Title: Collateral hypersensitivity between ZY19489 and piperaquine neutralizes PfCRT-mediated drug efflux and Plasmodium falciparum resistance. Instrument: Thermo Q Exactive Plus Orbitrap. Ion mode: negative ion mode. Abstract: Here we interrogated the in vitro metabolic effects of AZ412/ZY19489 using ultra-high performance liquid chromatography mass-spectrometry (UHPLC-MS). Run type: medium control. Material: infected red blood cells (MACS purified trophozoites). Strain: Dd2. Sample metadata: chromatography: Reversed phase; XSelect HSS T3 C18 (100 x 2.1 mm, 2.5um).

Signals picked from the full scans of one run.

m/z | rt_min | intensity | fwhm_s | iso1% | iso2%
474.311 | 21.49 | 8.0e4 | 9 | - | -
393.295 | 21.49 | 7.4e4 | 12 | - | -
453.297 | 21.49 | 7.0e4 | 12 | - | -
433.309 | 21.50 | 5.3e5 | 6 | 22 | -
443.386 | 21.50 | 5.2e5 | 12 | 31 | -
386.292 | 21.50 | 4.0e5 | 6 | 21 | -
458.269 | 21.50 | 1.2e5 | 7 | - | -
477.318 | 21.50 | 6.9e4 | 4 | - | -
469.285 | 21.51 | 3.1e5 | 5 | 25 | 30
431.269 | 21.51 | 8.3e4 | 6 | - | -
455.314 | 21.52 | 2.5e5 | 7 | 27 | -
510.428 | 21.53 | 9.4e4 | 6 | - | -
399.360 | 21.54 | 3.1e5 | 6 | 26 | -
269.213 | 21.54 | 3.1e5 | 5 | 18 | -
406.261 | 21.54 | 1.9e5 | 6 | 20 | -
542.455 | 21.54 | 1.0e5 | 46 | - | -
392.246 | 21.54 | 8.3e4 | 10 | - | -
517.440 | 21.55 | 2.2e5 | 9 | 30 | -
511.376 | 21.56 | 1.1e5 | 9 | - | -
393.313 | 21.57 | 2.9e5 | 9 | 25 | -
395.365 | 21.57 | 8.0e4 | 10 | - | -
299.260 | 21.58 | 3.4e5 | 7 | 19 | -
313.250 | 21.58 | 8.3e4 | 5 | - | -
509.433 | 21.58 | 8.0e4 | 12 | - | -
417.221 | 21.58 | 6.8e4 | 5 | - | -
306.208 | 21.59 | 3.8e5 | 5 | 21 | -
579.475 | 21.59 | 1.4e5 | 18 | 30 | -
412.392 | 21.59 | 8.2e4 | 12 | - | -
476.260 | 21.59 | 6.5e4 | 7 | - | -
371.329 | 21.60 | 1.6e5 | 9 | 22 | -
361.272 | 21.60 | 8.3e4 | 6 | - | -
530.460 | 21.60 | 7.2e4 | 7 | - | -
489.278 | 21.60 | 6.7e4 | 4 | - | -
516.394 | 21.61 | 7.1e4 | 8 | - | -
533.433 | 21.61 | 6.2e4 | 6 | - | -
531.456 | 21.62 | 2.7e5 | 9 | 32 | -
407.269 | 21.62 | 2.6e5 | 5 | 19 | 32
334.241 | 21.62 | 1.3e5 | 5 | - | -
499.340 | 21.62 | 1.2e5 | 10 | - | -
472.413 | 21.62 | 1.2e5 | 12 | 30 | -
405.271 | 21.62 | 1.1e5 | 7 | - | -
378.249 | 21.62 | 9.9e4 | 5 | - | -
417.298 | 21.62 | 7.3e4 | 5 | - | -
540.475 | 21.62 | 7.1e4 | 37 | - | -
431.313 | 21.63 | 3.7e5 | 5 | 22 | -
403.274 | 21.63 | 3.4e5 | 6 | - | -
401.259 | 21.63 | 1.5e5 | 5 | - | -
475.295 | 21.63 | 1.4e5 | 10 | 23 | 28
416.302 | 21.63 | 7.5e4 | 10 | - | -
574.473 | 21.63 | 7.5e4 | 17 | - | -
393.295 | 21.63 | 7.5e4 | 4 | - | -
345.277 | 21.63 | 6.2e4 | 9 | - | -
404.306 | 21.64 | 5.2e5 | 5 | - | -
339.302 | 21.64 | 8.2e4 | 15 | - | -
477.371 | 21.64 | 7.6e4 | 13 | - | -
449.334 | 21.64 | 6.9e4 | 10 | - | -
471.381 | 21.65 | 5.1e5 | 8 | 30 | -
406.303 | 21.65 | 1.5e5 | 5 | 28 | -
467.350 | 21.66 | 5.6e5 | 7 | 28 | -
304.229 | 21.66 | 3.6e5 | 5 | 21 | -
474.397 | 21.66 | 3.4e5 | 7 | - | -
519.400 | 21.66 | 2.6e5 | 7 | 26 | -
495.379 | 21.66 | 2.5e5 | 8 | 21 | -
745.651 | 21.66 | 1.7e5 | 7 | 47 | -
471.345 | 21.66 | 1.3e5 | 41 | - | -
518.403 | 21.66 | 1.2e5 | 7 | - | -
447.324 | 21.66 | 7.6e4 | 12 | - | -
598.518 | 21.66 | 6.8e4 | 24 | - | -
471.335 | 21.68 | 7.1e4 | 9 | - | -
373.264 | 21.69 | 3.4e5 | 8 | 21 | 34
451.428 | 21.69 | 9.4e4 | 42 | - | -
533.360 | 21.69 | 9.1e4 | 75 | - | -
526.459 | 21.70 | 5.3e5 | 11 | 34 | -
445.321 | 21.70 | 2.9e5 | 17 | 26 | 26
393.286 | 21.70 | 1.3e5 | 91 | - | -
412.319 | 21.70 | 6.6e4 | 5 | - | -
495.345 | 21.71 | 1.0e5 | 22 | 35 | -
512.407 | 21.71 | 1.0e5 | 13 | 35 | -
314.271 | 21.71 | 9.7e4 | 8 | - | -
337.206 | 21.72 | 3.8e5 | 5 | 18 | -
326.271 | 21.72 | 1.5e5 | 8 | - | -
393.295 | 21.73 | 7.6e4 | 5 | - | -
454.355 | 21.74 | 2.8e5 | 11 | 27 | 20
394.333 | 21.74 | 8.0e4 | 15 | - | -
330.266 | 21.74 | 7.7e4 | 7 | - | -
332.224 | 21.75 | 1.2e5 | 8 | 22 | -
477.311 | 21.75 | 9.9e4 | 14 | - | -
430.310 | 21.75 | 8.1e4 | 16 | - | -
501.355 | 21.75 | 7.1e4 | 14 | - | -
448.308 | 21.75 | 6.5e4 | 12 | - | -
478.391 | 21.76 | 1.2e5 | 16 | 31 | -
344.281 | 21.77 | 8.7e4 | 5 | - | -
401.303 | 21.78 | 3.6e5 | 7 | 23 | -
377.274 | 21.78 | 2.1e5 | 104 | - | -
487.339 | 21.78 | 7.1e4 | 13 | - | -
307.195 | 21.79 | 4.4e5 | 5 | 16 | -
346.240 | 21.79 | 3.9e5 | 7 | 14 | -
528.475 | 21.79 | 2.6e5 | 7 | 30 | -
457.358 | 21.79 | 1.4e5 | 8 | - | -
337.287 | 21.79 | 1.3e5 | 7 | - | -
